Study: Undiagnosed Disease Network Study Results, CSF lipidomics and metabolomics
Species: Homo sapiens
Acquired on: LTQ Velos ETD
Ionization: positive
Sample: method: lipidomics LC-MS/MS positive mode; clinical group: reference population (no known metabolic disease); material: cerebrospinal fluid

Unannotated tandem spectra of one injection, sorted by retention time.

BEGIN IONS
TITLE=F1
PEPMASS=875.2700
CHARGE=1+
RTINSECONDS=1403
297.2682 32
360.7251 62
426.4871 67
453.5570 25
537.3738 29
550.4499 60
687.3985 13
702.7792 64
712.7845 30
728.8002 100
813.0410 57
840.6960 99
845.0757 32
858.6775 49
END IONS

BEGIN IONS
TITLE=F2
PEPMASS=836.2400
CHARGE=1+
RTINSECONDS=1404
149.0455 52
221.0851 53
223.0814 33
281.0522 37
282.0528 27
283.0500 38
299.0633 26
301.0604 34
355.0710 51
356.0711 41
357.0690 100
358.0698 33
359.0651 26
417.0349 22
END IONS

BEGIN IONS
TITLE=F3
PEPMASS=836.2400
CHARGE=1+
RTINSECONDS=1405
281.0225 15
282.1904 9
283.1277 20
355.0743 49
356.0473 56
357.0875 100
358.0821 42
359.0963 27
431.1388 15
433.1479 7
505.0856 18
506.1847 11
507.1761 13
819.1562 16
END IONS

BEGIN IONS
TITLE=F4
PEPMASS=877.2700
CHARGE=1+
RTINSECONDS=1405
460.8966 41
551.3480 36
611.3267 34
649.7535 42
747.7983 52
748.6757 36
791.0933 35
794.5920 44
816.6649 60
817.7264 54
818.8526 86
842.0572 72
859.8594 100
860.8813 33
END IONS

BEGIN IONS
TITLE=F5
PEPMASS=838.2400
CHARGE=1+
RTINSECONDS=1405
283.0251 16
355.0689 21
356.0500 38
357.0630 100
358.0646 54
359.0676 68
360.0616 20
361.1530 13
433.0697 15
506.0938 14
507.1429 17
778.6891 95
779.7086 47
821.2904 20
END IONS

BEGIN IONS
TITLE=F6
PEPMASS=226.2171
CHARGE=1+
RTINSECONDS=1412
122.9900 25
127.1619 3
141.1377 72
143.0652 3
150.1936 23
154.1524 4
155.1642 12
165.0480 3
166.1258 100
180.0817 7
184.1844 7
198.1007 5
208.1367 22
209.1744 14
END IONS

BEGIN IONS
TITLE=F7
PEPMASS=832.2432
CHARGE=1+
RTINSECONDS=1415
149.0455 30
184.0741 16
221.0852 44
225.0439 17
239.0957 16
267.0001 8
281.0523 43
285.0108 20
299.0630 31
341.0192 21
355.0713 100
359.0302 16
400.9863 14
415.0386 19
END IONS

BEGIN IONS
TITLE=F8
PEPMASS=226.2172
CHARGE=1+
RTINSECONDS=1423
86.0984 89
100.1064 100
122.1061 3
123.1358 20
127.1408 6
141.1096 53
155.1774 5
166.0851 88
167.1484 78
180.0390 3
208.1874 27
209.2392 17
END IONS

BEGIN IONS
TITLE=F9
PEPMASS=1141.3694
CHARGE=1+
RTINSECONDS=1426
487.9302 43
636.3772 28
677.6838 23
709.9647 18
857.9588 28
860.9845 46
944.2939 25
1058.0612 46
1059.9965 20
1082.1854 22
1082.9170 100
1094.5892 53
1123.7120 50
1124.3923 71
END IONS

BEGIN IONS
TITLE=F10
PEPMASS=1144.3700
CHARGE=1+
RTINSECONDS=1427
535.6449 58
839.2052 40
968.1868 36
994.8663 71
1056.5051 62
1059.0675 35
1059.6809 36
1084.8689 40
1086.9570 53
1094.9481 36
1107.6993 38
1113.5977 32
1121.9034 34
1126.3597 100
END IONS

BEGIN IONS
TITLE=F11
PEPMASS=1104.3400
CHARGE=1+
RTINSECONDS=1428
90.8707 44
101.9957 38
196.0153 49
231.0352 48
237.0826 100
320.2498 49
455.2441 48
623.2913 47
801.9420 70
1043.1029 46
END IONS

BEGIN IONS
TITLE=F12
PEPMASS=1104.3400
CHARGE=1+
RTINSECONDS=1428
237.1387 2
238.1698 1
759.3374 1
833.2498 2
1041.1176 1
1053.2827 3
1054.4894 27
1055.3282 100
END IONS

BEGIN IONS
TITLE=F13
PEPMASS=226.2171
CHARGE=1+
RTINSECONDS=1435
114.1322 4
123.1665 20
140.1581 7
141.1415 53
150.1148 20
154.1584 6
165.1289 4
166.1571 100
167.1721 96
169.1626 12
180.2118 3
208.1429 21
209.1953 18
END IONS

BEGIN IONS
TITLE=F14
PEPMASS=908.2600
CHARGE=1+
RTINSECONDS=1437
149.0457 73
221.0855 96
225.0441 52
281.0527 60
285.0111 35
299.0632 44
341.0195 83
342.0201 37
343.0175 44
355.0717 100
356.0722 48
357.0695 59
359.0305 67
361.0280 36
END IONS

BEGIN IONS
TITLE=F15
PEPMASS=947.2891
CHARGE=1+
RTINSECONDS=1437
605.4995 24
649.4260 27
846.8297 31
862.6217 29
864.8632 34
886.8335 28
887.7417 75
888.8612 37
903.6134 28
910.8137 23
917.1755 26
928.7803 100
929.9099 51
931.5203 29
END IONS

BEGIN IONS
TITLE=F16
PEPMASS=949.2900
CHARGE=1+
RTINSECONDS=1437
591.3917 14
682.8132 14
794.5199 13
799.7601 20
863.8246 100
864.8362 48
866.8848 22
888.8830 72
889.7556 52
890.6060 18
930.5800 14
931.6792 94
932.3578 31
933.2161 25
END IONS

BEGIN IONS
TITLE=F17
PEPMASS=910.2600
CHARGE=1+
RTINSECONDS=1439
149.0455 89
221.0853 100
223.0815 47
225.0439 50
281.0526 56
283.0497 42
341.0192 62
342.0198 44
343.0168 78
355.0717 77
356.0714 55
357.0692 95
359.0323 46
361.0280 62
END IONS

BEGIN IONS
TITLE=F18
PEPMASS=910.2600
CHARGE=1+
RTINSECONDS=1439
341.0241 11
342.1431 11
343.0182 15
355.0838 29
356.0781 23
357.1075 41
358.0747 17
359.0688 12
429.1271 40
430.1094 49
431.1219 100
432.0894 45
433.0878 35
893.2953 15
END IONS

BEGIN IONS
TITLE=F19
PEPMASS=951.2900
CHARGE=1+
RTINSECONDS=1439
311.3222 37
429.7239 38
647.4965 35
787.7134 48
864.0134 34
865.5624 97
866.9464 36
869.4874 53
892.7175 39
910.7151 100
914.7784 38
915.8085 51
920.8339 37
932.9311 44
END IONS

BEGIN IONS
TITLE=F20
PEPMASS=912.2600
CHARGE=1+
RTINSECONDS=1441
896.1921 60
897.2009 100
END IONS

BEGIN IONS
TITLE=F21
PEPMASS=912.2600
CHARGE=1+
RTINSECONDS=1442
343.0319 19
355.0745 20
356.1014 27
357.0802 51
358.0819 38
359.0900 30
429.1078 24
430.1198 37
431.1275 100
432.1187 82
433.1054 82
434.1105 30
894.2150 14
895.2288 19
END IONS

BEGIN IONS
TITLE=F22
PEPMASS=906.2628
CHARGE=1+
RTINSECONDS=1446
149.0455 42
221.0854 65
225.0440 33
239.0961 23
267.0005 13
281.0525 48
285.0110 27
299.0631 35
341.0192 71
355.0715 100
359.0304 58
400.9868 18
415.0389 20
429.0905 31
END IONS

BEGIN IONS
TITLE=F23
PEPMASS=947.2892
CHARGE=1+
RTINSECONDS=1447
583.3436 25
647.4298 21
797.6047 18
856.9898 19
861.6810 26
865.3350 25
886.7599 17
887.5076 24
903.8364 22
908.9037 25
911.6995 38
912.8156 20
928.9199 100
929.8795 45
END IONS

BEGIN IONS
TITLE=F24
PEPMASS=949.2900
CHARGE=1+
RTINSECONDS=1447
369.4055 23
499.3417 18
530.6916 19
690.7488 19
809.8198 21
821.6075 31
863.8217 68
888.3170 22
889.8580 98
890.9409 33
891.8179 20
905.8958 23
931.9948 49
932.9488 100
END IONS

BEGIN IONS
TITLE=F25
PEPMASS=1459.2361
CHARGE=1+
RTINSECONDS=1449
1235.2236 18
1249.1918 23
1322.3209 15
1323.1980 70
1336.6027 38
1337.2526 100
1352.5704 12
1353.2317 44
1410.3167 23
1411.3160 71
1425.3427 14
1427.2445 25
1442.7625 13
1443.3885 13
END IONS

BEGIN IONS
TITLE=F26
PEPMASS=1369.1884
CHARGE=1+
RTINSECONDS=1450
1174.9805 2
1248.1654 1
1249.0992 10
1262.9344 2
1335.5844 2
1337.0262 100
1337.7063 3
1352.2986 4
1353.1064 18
END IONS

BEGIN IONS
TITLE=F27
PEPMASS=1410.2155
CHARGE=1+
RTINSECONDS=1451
605.0522 20
798.6077 19
1011.3079 22
1071.0054 40
1126.4667 17
1151.9049 17
1209.0623 20
1233.0620 17
1249.3784 28
1294.9681 30
1323.2976 100
1347.8966 17
1385.4775 20
1393.0802 49
END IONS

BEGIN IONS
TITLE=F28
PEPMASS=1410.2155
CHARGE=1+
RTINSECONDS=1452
934.3733 23
1100.1902 35
1112.1180 22
1130.3809 25
1173.8663 24
1248.3046 36
1260.9945 21
1282.1178 29
1301.2963 21
1305.8755 30
1322.0553 100
1362.0951 22
1391.8572 22
1393.4269 40
END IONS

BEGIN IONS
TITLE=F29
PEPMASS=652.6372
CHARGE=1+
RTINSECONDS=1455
97.9037 5
134.9252 5
169.2105 5
204.0515 5
235.9002 6
285.1517 6
297.2801 95
311.2956 100
342.3745 7
465.2884 6
594.6050 6
END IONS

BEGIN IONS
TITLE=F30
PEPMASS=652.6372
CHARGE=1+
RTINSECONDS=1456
297.2694 63
311.3370 100
386.4286 6
428.8491 2
442.7644 3
448.4810 2
468.4479 3
566.9908 3
594.5582 10
596.1898 5
614.3519 4
634.7144 26
635.6122 25
638.7631 2
END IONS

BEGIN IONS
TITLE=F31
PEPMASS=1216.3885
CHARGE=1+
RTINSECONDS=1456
520.3509 22
781.3641 48
834.6580 26
835.7292 25
886.6445 19
958.3732 20
1055.2883 100
1116.4211 49
1129.5027 40
1132.8661 38
1141.4600 20
1159.0063 21
1166.0394 67
1200.0543 22
END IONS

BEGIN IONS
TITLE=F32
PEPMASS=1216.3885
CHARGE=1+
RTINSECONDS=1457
587.6114 61
899.7137 55
954.9597 67
1046.7859 52
1072.4071 65
1131.1395 100
1131.8064 71
1156.3276 74
1176.8287 57
1177.9595 47
1180.6566 54
1198.1147 99
1199.1997 50
1205.6655 60
END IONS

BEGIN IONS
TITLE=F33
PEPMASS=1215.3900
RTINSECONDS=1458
346.7469 17
618.7593 36
754.6061 20
755.9641 18
891.5318 22
1045.4542 22
1130.2783 100
1130.9664 23
1154.7980 29
1156.8169 61
1178.8833 20
1179.5726 18
1183.3793 26
1193.2930 18
END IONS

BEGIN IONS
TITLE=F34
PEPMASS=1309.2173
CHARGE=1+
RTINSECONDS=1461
1101.0739 2
1114.4645 1
1115.2263 2
1188.3918 4
1189.2195 18
1203.2235 2
1275.7207 2
1277.1495 100
1277.9275 1
1291.5377 2
1293.1343 27
END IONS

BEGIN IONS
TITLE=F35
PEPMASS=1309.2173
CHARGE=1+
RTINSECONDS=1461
1099.1898 1
1100.1833 2
1114.2365 3
1187.2219 3
1188.2604 20
1202.0350 1
1276.1237 100
1276.9414 2
1292.1046 28
END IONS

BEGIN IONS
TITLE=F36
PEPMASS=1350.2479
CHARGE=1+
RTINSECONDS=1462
876.9452 53
1062.9283 64
1090.2882 40
1100.8516 59
1143.4396 78
1184.8660 45
1185.6954 43
1200.8190 52
1243.0823 49
1263.5533 43
1266.7611 100
1292.9310 44
1333.3560 58
1334.3549 98
END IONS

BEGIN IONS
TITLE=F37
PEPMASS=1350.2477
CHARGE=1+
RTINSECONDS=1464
959.8332 54
1137.9430 47
1145.5659 73
1147.0250 94
1180.9291 50
1188.0233 40
1205.7244 100
1247.4214 78
1248.2721 86
1288.7361 92
1302.0164 69
1306.0836 54
1320.1503 43
1332.4313 96
END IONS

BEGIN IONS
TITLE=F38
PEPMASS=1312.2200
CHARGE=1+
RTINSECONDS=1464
1102.2468 2
1103.2076 4
1115.2163 1
1116.3147 2
1117.2202 5
1189.3170 5
1190.3698 8
1191.2119 34
1204.9590 4
1278.5171 38
1279.2010 100
1279.9127 4
1293.7214 3
1295.0912 57
END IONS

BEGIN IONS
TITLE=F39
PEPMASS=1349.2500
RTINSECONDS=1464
641.5233 33
713.4067 27
1029.4670 30
1199.2372 28
1256.8282 47
1261.2937 30
1264.0305 100
1272.8986 22
1303.9607 30
1312.8464 48
1314.1332 23
1328.0211 28
1330.5226 65
1331.3663 46
END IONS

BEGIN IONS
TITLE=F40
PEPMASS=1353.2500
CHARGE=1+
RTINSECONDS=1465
843.6232 43
852.4992 28
963.8512 53
1114.9031 63
1152.9935 56
1187.8142 55
1203.7112 100
1229.0590 42
1268.0591 61
1289.6289 35
1293.6077 42
1295.4445 30
1318.1462 42
1334.2600 70
END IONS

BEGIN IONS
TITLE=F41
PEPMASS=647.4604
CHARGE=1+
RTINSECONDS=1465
147.1177 1
189.1648 1
291.1162 1
347.1792 4
348.1824 1
385.2313 2
403.2418 1
441.2943 12
442.2976 2
591.4000 3
592.4032 1
647.4620 100
END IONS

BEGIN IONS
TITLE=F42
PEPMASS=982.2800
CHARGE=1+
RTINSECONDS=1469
281.0768 73
282.0765 29
283.0840 18
299.0612 18
341.0440 29
355.0861 51
356.0986 27
357.0942 17
429.0940 100
430.1058 64
431.0962 50
503.1682 72
504.1461 58
505.1113 56
END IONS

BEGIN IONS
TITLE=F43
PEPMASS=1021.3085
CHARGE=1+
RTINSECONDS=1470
319.3400 28
373.0067 31
400.3262 36
526.5087 25
579.6352 60
589.5074 53
597.6542 44
613.5800 85
636.1078 51
960.9454 100
984.2646 77
986.0349 32
1002.6369 34
1008.1970 80
END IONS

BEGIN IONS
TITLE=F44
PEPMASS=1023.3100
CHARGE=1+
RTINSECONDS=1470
341.2007 22
473.2139 14
640.5447 97
831.5776 19
891.9323 36
920.0938 58
924.1486 47
960.3203 63
962.5118 39
963.9754 80
965.4749 63
982.8766 24
1006.1618 100
1006.8459 34
END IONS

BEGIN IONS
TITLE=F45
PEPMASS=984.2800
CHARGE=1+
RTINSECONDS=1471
149.0455 100
221.0853 88
225.0437 53
281.0527 81
282.0532 38
283.0495 46
299.0628 59
301.0602 37
341.0198 49
343.0171 52
355.0718 55
357.0697 54
359.0313 39
361.0281 47
END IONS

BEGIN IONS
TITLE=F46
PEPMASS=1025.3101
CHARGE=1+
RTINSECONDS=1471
340.9423 22
355.0978 21
611.7820 23
819.2765 29
827.5948 52
964.3300 40
965.7982 100
966.8890 58
968.1252 21
982.2831 26
989.1885 75
1006.7353 50
1007.6566 66
1008.8323 60
END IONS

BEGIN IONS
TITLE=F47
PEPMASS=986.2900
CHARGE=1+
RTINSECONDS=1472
281.0849 40
282.0907 39
283.0548 58
357.1050 49
429.1212 30
430.1836 51
431.1586 100
432.1678 79
433.1335 60
504.2123 40
505.1818 76
506.1835 77
507.1562 61
968.2957 40
END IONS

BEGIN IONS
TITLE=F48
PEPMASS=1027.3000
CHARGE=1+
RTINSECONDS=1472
281.0695 52
282.0862 27
355.1217 56
356.0759 27
818.1299 32
941.5353 41
953.9521 30
967.6697 38
969.1158 47
983.2681 37
995.7596 30
997.7578 100
1008.7089 45
1009.9402 69
END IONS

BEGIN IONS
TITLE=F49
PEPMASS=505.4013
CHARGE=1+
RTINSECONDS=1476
281.0626 77
282.0694 30
283.0515 100
299.1044 14
300.1466 11
301.1042 21
343.1027 16
415.1082 14
417.0725 70
445.3018 18
486.7761 12
487.5327 54
488.3920 29
497.0858 65
END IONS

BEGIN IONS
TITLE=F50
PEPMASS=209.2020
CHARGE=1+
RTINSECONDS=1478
100.1220 35
121.1473 6
124.0867 27
139.1315 58
149.0380 55
152.1936 66
153.1164 26
163.1782 6
167.2170 41
182.2016 100
191.1156 76
192.2154 35
END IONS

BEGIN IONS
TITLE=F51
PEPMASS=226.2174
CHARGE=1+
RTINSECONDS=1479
100.1348 100
122.1383 2
123.1578 20
128.1080 3
136.1638 5
141.1063 54
143.1783 3
150.1010 21
155.2042 5
166.1045 98
167.1629 76
180.0833 3
208.2158 17
END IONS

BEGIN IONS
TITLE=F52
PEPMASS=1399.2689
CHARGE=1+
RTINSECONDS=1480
1188.2228 5
1189.3004 14
1263.2701 15
1275.9076 5
1277.2078 100
1292.1744 8
1293.2542 33
1350.4290 6
1351.4241 13
1364.6857 9
1365.4819 22
1367.4725 5
1383.4418 7
1399.2576 17
END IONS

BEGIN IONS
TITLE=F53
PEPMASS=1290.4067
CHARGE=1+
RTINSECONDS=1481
487.2607 32
844.4658 26
982.9608 56
1036.5365 19
1056.6072 31
1127.3241 20
1233.7861 38
1238.3762 31
1246.4023 100
1248.2213 37
1254.9849 40
1256.0536 38
1261.0594 52
1290.3887 20
END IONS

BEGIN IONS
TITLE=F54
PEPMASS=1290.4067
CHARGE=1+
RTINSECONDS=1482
607.7624 53
938.9940 58
945.9456 72
1004.9520 73
1058.1210 69
1132.0573 80
1160.3755 57
1205.3247 79
1229.8048 57
1237.8722 99
1243.9133 86
1248.6887 100
1271.5183 70
1272.7742 66
END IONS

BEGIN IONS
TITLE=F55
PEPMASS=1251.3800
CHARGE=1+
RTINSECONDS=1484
979.5690 3
980.4036 2
1129.3177 2
1130.1707 6
1144.2501 1
1188.3955 2
1200.6309 6
1201.6108 23
1202.3962 100
1218.2029 26
1234.0424 8
END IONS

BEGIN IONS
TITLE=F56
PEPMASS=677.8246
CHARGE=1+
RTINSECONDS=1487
309.2385 3
311.3536 9
323.3363 3
325.3109 3
341.2570 51
377.1795 4
617.4527 4
618.8178 4
619.5643 5
641.8182 4
642.7785 78
647.7460 5
659.6633 47
661.1187 100
END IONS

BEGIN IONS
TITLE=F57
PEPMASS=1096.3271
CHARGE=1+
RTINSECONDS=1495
435.3364 60
485.5018 34
488.4221 36
733.7620 32
805.0330 31
891.6252 42
1019.5435 37
1039.2050 49
1061.1786 49
1066.1154 63
1071.8503 29
1075.2312 100
1079.2700 43
1086.7395 48
END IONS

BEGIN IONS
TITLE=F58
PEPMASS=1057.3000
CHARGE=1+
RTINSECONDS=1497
281.0410 41
282.0881 19
355.0587 100
356.0744 86
357.0104 61
358.0487 26
429.1030 41
430.0627 43
431.0826 43
503.0997 29
504.0991 26
505.1252 34
506.1301 21
1040.1118 46
END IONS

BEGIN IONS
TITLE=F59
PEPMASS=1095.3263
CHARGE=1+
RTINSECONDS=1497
471.0879 52
676.4200 34
741.4563 47
742.6537 42
967.6377 55
972.5072 26
979.6030 100
1009.7277 25
1035.8910 59
1044.0382 33
1054.3295 82
1059.0192 85
1070.6265 29
1075.9976 52
END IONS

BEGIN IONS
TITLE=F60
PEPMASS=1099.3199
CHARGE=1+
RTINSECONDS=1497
610.7512 7
916.1027 5
949.7137 11
996.3444 7
1004.2443 19
1011.5051 9
1025.7664 6
1039.9254 100
1041.1406 18
1076.0999 6
1076.7222 5
1080.3370 6
1081.0027 3
END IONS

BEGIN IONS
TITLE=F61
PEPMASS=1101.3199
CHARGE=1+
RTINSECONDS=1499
355.1371 18
358.9823 18
370.0260 21
653.6294 24
732.4545 27
733.5684 56
1025.3615 38
1041.8484 100
1043.0488 48
1045.9495 19
1052.6053 20
1076.1211 25
1077.1830 21
1083.4598 17
END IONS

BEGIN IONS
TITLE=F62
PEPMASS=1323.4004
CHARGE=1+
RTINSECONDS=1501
207.0694 4
223.0644 10
225.0425 5
237.0804 100
238.0806 16
268.0438 3
283.9527 4
311.0962 5
314.6873 4
414.3534 4
670.4440 4
739.3655 3
937.9337 3
1055.9015 3
END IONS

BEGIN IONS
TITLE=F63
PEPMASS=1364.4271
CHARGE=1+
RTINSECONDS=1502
311.0200 62
855.7808 57
925.9486 42
1027.0314 47
1125.9910 41
1251.2478 100
1262.1133 56
1266.7477 46
1287.8754 68
1304.0277 64
1322.6993 66
1333.1310 65
1347.5646 80
1348.2177 57
END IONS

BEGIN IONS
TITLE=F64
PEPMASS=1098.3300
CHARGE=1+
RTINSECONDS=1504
293.3603 12
863.7454 18
865.7599 13
948.3464 19
953.4578 20
985.9355 25
992.9548 8
997.5400 13
1001.6252 11
1013.2899 36
1038.9191 13
1039.7780 100
1079.9514 16
1081.0674 13
END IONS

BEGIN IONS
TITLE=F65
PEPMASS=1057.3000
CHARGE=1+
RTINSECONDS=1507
281.0620 44
282.0398 31
355.0642 92
356.1484 100
357.1267 73
358.1295 37
429.1699 60
430.1710 50
431.1339 39
432.2424 29
503.2341 49
504.2481 40
505.1686 33
1040.0868 77
END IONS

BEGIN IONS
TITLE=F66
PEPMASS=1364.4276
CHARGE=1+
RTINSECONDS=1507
519.4142 45
856.0304 34
1214.9214 100
1276.3820 33
1278.0117 62
1279.4060 49
1307.0896 43
1307.7351 38
1320.1672 67
1325.8903 52
1335.0060 54
1345.0646 48
1346.1122 64
1346.9330 37
END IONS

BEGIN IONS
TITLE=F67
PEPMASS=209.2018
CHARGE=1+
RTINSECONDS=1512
125.0692 1
139.0995 9
149.1365 10
152.1232 15
167.1108 6
173.0814 1
182.1951 23
191.1568 12
192.2430 7
209.1978 100
END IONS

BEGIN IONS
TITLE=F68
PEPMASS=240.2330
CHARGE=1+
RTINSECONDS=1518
100.1103 100
136.1221 4
141.1073 25
142.1442 6
154.1672 10
164.1225 19
168.1573 4
169.2206 4
180.1115 32
181.1780 100
183.2227 3
198.2273 3
222.1406 14
223.1480 20
END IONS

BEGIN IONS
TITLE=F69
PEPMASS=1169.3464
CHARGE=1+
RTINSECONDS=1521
519.2231 100
1066.8591 30
1110.1990 29
1121.7706 9
1129.7812 19
1132.0436 30
1151.3625 18
1152.1119 14
END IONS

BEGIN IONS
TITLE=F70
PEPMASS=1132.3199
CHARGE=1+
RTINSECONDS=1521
281.1132 29
341.0638 20
355.1078 70
356.0912 56
357.0898 59
358.1495 20
429.1319 67
430.1148 67
431.1027 100
432.1821 30
433.1078 21
504.1571 24
505.2529 28
1115.3386 66
END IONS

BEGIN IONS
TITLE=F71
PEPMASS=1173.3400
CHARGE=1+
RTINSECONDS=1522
529.6439 55
637.6971 76
1013.7318 32
1083.2906 48
1114.2760 100
1115.0809 13
1128.6643 61
1142.5951 27
1155.1356 82
1162.5048 26
END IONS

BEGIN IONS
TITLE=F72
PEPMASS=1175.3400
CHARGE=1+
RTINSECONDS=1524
281.1089 27
298.8733 40
341.1612 36
355.1149 41
415.0887 33
637.8831 30
854.8422 37
938.5713 32
1025.6628 42
1037.5531 26
1116.0917 76
1126.1099 100
1157.2928 45
1173.5404 29
END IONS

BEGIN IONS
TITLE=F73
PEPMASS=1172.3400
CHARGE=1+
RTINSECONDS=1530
565.3087 16
594.1672 20
725.6021 20
885.5793 31
919.7682 24
1084.8557 22
1099.8999 38
1113.0850 50
1113.8934 54
1138.9127 47
1140.6077 22
1141.9814 27
1154.9773 100
1160.8121 33
END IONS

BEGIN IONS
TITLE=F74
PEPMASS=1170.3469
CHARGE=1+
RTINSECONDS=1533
843.6466 26
888.6820 13
890.5010 21
945.7481 11
1003.8568 15
1040.0626 16
1085.5156 12
1110.2341 11
1111.1348 19
1114.0260 47
1114.8501 45
1152.2107 52
1153.0939 100
1155.1539 29
END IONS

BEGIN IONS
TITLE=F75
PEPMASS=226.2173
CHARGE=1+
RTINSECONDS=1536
86.1192 19
100.0901 21
123.1446 4
126.1154 1
140.1251 2
144.1306 1
150.1561 4
166.1049 24
167.1309 15
168.1342 5
184.1576 2
185.0016 1
208.2471 3
226.2143 100
END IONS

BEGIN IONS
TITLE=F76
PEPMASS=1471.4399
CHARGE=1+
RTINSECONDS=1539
978.4385 1
1052.5890 1
1125.2578 1
1126.4272 2
1127.4984 2
1199.2328 2
1200.4663 6
1201.4369 7
1408.4078 2
1409.4298 2
1420.7271 5
1421.9000 31
1422.6619 81
1423.4998 100
END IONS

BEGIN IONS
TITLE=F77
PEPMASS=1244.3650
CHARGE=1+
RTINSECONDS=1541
563.6010 68
881.5101 26
1147.7242 16
1227.1410 79
1228.0708 100
1242.5948 35
END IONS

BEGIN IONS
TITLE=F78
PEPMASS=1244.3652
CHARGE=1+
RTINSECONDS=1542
882.3745 35
1095.2561 32
1188.8727 76
1196.3406 100
1214.0560 32
1226.1230 76
1237.5927 65
END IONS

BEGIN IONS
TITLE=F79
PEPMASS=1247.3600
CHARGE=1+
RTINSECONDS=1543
356.1100 50
655.3085 15
860.6313 24
1008.6235 28
1162.8896 100
1194.3369 94
1195.5552 37
1209.0465 50
1209.8113 64
1232.3376 42
END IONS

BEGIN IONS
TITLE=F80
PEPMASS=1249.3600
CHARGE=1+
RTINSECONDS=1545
341.0364 17
429.1049 33
430.0821 31
821.6817 28
942.5751 23
1091.2710 18
1151.2074 23
1189.0110 40
1200.3727 35
1208.0699 17
1208.8186 36
1210.1133 28
1230.9341 63
1231.9984 100
END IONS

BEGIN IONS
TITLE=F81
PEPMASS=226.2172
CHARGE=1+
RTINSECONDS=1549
100.1127 90
123.0726 17
140.1609 3
141.1161 46
150.1810 17
165.1045 5
166.0796 100
167.1452 61
168.1712 23
169.2206 8
180.1602 3
184.1680 8
208.1790 15
209.1528 8
END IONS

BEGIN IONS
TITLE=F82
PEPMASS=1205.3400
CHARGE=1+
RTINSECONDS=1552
281.0561 42
282.0289 28
355.0677 57
356.0615 51
357.1410 27
429.0349 91
430.0359 100
431.0886 73
432.0685 34
503.1957 45
504.1566 34
505.1689 45
506.0612 34
1188.1283 61
END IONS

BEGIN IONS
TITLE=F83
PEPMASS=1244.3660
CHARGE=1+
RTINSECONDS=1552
667.4120 27
925.1094 23
942.9717 29
1026.3727 24
1080.3425 35
1143.3937 64
1161.3152 41
1174.0469 62
1183.6849 36
1188.7279 51
1189.9391 54
1203.6178 22
1225.8370 43
1228.2330 100
END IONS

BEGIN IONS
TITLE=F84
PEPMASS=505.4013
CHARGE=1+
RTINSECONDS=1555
252.9575 31
283.0489 14
347.2694 12
375.1555 17
378.6714 11
417.2175 11
420.0063 11
445.3270 25
446.3250 15
447.1804 23
459.5166 12
487.3725 81
488.3899 37
497.1524 100
END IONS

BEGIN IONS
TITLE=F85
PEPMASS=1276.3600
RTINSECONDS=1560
266.9909 5
281.0346 31
299.0675 6
324.9880 9
341.0229 24
355.0454 100
359.0099 6
369.1961 5
415.0370 7
429.0811 95
503.0794 64
577.0356 12
1258.7220 6
1259.4639 15
END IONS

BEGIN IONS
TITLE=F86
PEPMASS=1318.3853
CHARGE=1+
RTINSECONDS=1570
607.5894 37
638.3039 48
772.8544 37
991.4121 42
1019.3594 28
1036.8806 27
1219.1174 28
1234.3595 59
1235.2803 55
1261.2222 38
1284.2041 60
1302.4746 100
1303.2296 45
1304.1260 79
END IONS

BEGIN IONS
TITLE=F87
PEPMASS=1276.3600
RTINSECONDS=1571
281.0555 34
299.0138 5
325.0416 8
340.9585 24
355.0821 100
359.0074 6
369.1535 6
415.0872 9
429.0750 90
503.1541 59
1223.3406 5
1241.1287 16
1258.4965 12
1259.3539 40
END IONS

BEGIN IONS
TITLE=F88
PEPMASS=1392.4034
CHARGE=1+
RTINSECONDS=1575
991.7081 40
1136.2163 50
1145.5781 62
1147.1390 40
1174.9545 80
1217.2106 68
1294.3475 41
1311.4659 54
1328.1100 74
1355.1467 56
1356.2260 67
1368.7340 58
1374.6155 100
1376.1431 68
END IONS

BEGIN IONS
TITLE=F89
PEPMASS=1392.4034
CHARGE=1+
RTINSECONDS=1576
510.2802 27
704.4567 44
1065.8647 51
1117.9957 45
1297.6508 28
1305.8588 57
1306.9651 47
1315.2487 96
1327.3145 83
1329.1704 69
1348.6948 50
1357.4072 75
1374.0758 49
1375.1473 100
END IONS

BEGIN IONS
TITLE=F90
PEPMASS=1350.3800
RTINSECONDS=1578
281.0424 19
325.0004 12
327.0553 4
341.0320 25
355.0785 83
359.0782 5
369.1606 4
415.1115 7
429.1022 100
503.1037 49
577.2640 6
1317.2448 4
1332.7102 4
1333.4714 9
END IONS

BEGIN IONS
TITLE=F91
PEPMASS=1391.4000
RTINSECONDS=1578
867.6946 46
1325.9603 95
1330.8389 100
1338.6377 28
1356.1218 58
1363.0778 25
1372.9170 70
1374.1719 41
END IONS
